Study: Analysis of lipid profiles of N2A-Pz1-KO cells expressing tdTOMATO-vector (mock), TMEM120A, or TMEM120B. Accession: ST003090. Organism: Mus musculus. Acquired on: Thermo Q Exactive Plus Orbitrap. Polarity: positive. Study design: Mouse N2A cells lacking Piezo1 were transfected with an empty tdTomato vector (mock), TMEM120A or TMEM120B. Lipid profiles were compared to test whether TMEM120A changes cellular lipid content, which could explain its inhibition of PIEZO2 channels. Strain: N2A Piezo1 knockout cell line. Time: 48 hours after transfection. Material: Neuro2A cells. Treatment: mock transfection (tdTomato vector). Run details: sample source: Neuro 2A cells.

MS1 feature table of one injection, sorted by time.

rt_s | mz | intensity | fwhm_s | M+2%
1041 | 819.7788 | 5.6e5 | 11 | 21
1042 | 597.9360 | 2.9e5 | 403 | -
1042 | 577.5183 | 1.4e5 | 12 | -
1042 | 845.7938 | 1.9e5 | 11 | -
1042 | 919.8503 | 1.8e5 | 15 | -
1042 | 592.5737 | 9.4e4 | 11 | -
1042 | 409.3823 | 8.2e4 | 9 | -
1043 | 890.8508 | 3.5e5 | 14 | -
1043 | 912.8366 | 2.8e5 | 14 | -
1043 | 956.8624 | 1.8e5 | 16 | -
1043 | 479.3921 | 1.1e5 | 316 | -
1043 | 874.8210 | 7.9e4 | 13 | -
1044 | 918.8469 | 2.9e5 | 13 | -
1044 | 908.8896 | 2.1e5 | 12 | -
1044 | 922.9055 | 2.0e5 | 13 | -
1044 | 434.3108 | 1.0e5 | 343 | -
1044 | 589.5547 | 1.4e5 | 13 | -
1045 | 472.4355 | 2.1e5 | 173 | -
1045 | 948.9209 | 1.0e5 | 9 | -
1045 | 945.8655 | 7.5e4 | 17 | -
1046 | 444.2739 | 2.0e5 | 164 | -
1046 | 469.4026 | 9.4e4 | 17 | -
1046 | 1010.8941 | 8.3e4 | 20 | -
1046 | 718.6822 | 7.8e4 | 11 | -
1046 | 762.6351 | 7.8e4 | 4 | -
1046 | 647.5727 | 4.8e5 | 15 | 14
1046 | 932.8984 | 4.1e5 | 12 | 26
1046 | 548.4668 | 1.1e5 | 102 | -
1046 | 487.3923 | 1.1e5 | 315 | -
1047 | 921.9023 | 5.3e5 | 13 | -
1047 | 946.9145 | 4.1e5 | 12 | -
1047 | 658.6505 | 2.4e5 | 11 | -
1047 | 529.4393 | 1.9e5 | 27 | -
1047 | 401.3766 | 1.4e5 | 11 | -
1047 | 516.4265 | 1.1e5 | 203 | -
1047 | 894.7949 | 1.1e5 | 14 | -
1047 | 369.1229 | 7.8e4 | 10 | -
1047 | 704.7113 | 6.7e5 | 16 | -
1047 | 537.8785 | 2.8e5 | 360 | -
1047 | 862.8948 | 1.8e5 | 12 | -
1047 | 938.8519 | 1.6e5 | 13 | -
1047 | 455.3869 | 1.1e5 | 27 | -
1047 | 521.4388 | 1.1e5 | 27 | -
1048 | 372.3689 | 1.3e5 | 10 | -
1048 | 397.3823 | 9.2e4 | 33 | -
1048 | 314.2916 | 8.3e4 | 8 | -
1048 | 689.6922 | 2.6e5 | 17 | -
1048 | 429.4084 | 1.5e5 | 13 | -
1048 | 659.6536 | 1.3e5 | 10 | -
1048 | 944.8626 | 1.0e5 | 17 | -
1048 | 696.6058 | 8.8e4 | 11 | -
1048 | 482.4041 | 8.6e4 | 6 | -
1048 | 544.4568 | 7.6e4 | 37 | -
1049 | 861.8923 | 5.6e5 | 11 | -
1049 | 386.3769 | 2.9e5 | 12 | -
1049 | 1020.9535 | 1.7e5 | 10 | -
1049 | 507.4235 | 1.1e5 | 382 | -
1049 | 947.9934 | 9.3e4 | 8 | -
1049 | 673.6644 | 7.8e4 | 13 | -
1050 | 1026.9938 | 5.3e5 | 10 | 33
1050 | 964.9250 | 1.6e5 | 10 | -
1050 | 493.4076 | 1.3e5 | 296 | -
1050 | 950.9091 | 1.3e5 | 10 | -
1050 | 301.2884 | 1.3e5 | 8 | -
1050 | 702.7016 | 9.3e4 | 16 | -
1050 | 504.3524 | 8.5e4 | 19 | -
1051 | 313.2882 | 2.3e5 | 12 | -
1051 | 1019.9497 | 1.6e5 | 11 | -
1051 | 893.7917 | 1.6e5 | 16 | -
1051 | 395.3663 | 7.5e4 | 13 | -
1051 | 824.8052 | 3.5e5 | 13 | 19
1051 | 520.4357 | 2.6e5 | 269 | -
1051 | 885.7867 | 1.7e5 | 14 | -
1051 | 965.9282 | 1.6e5 | 4 | -
1051 | 369.5770 | 1.2e5 | 11 | -
1051 | 502.4105 | 1.1e5 | 255 | -
1051 | 679.6897 | 7.4e4 | 12 | -
1051 | 992.9472 | 7.4e4 | 8 | -
1052 | 372.3600 | 4.3e5 | 12 | -
1052 | 492.4043 | 3.5e5 | 324 | -
1052 | 463.3453 | 2.8e5 | 173 | -
1052 | 371.3653 | 2.0e5 | 15 | -
1052 | 690.6959 | 1.2e5 | 17 | -
1052 | 431.2617 | 8.8e4 | 96 | -
1052 | 850.8208 | 5.9e5 | 13 | -
1052 | 506.4201 | 2.3e5 | 422 | -
1052 | 500.3706 | 1.6e5 | 441 | -
1052 | 530.4416 | 1.3e5 | 185 | -
1052 | 486.3551 | 1.0e5 | 434 | -
1052 | 687.6764 | 9.6e4 | 12 | -
1052 | 717.7234 | 8.1e4 | 17 | -
1052 | 962.0092 | 8.0e4 | 11 | 37
1053 | 458.4198 | 1.9e5 | 278 | -
1053 | 883.8409 | 1.1e5 | 11 | -
1053 | 561.9156 | 8.7e4 | 5 | -
1053 | 598.9388 | 7.6e4 | 315 | -
1053 | 679.6255 | 2.2e5 | 17 | -
1053 | 935.8780 | 1.4e5 | 12 | -
1054 | 696.6643 | 5.2e5 | 15 | 20
1054 | 515.4237 | 2.2e5 | 246 | -
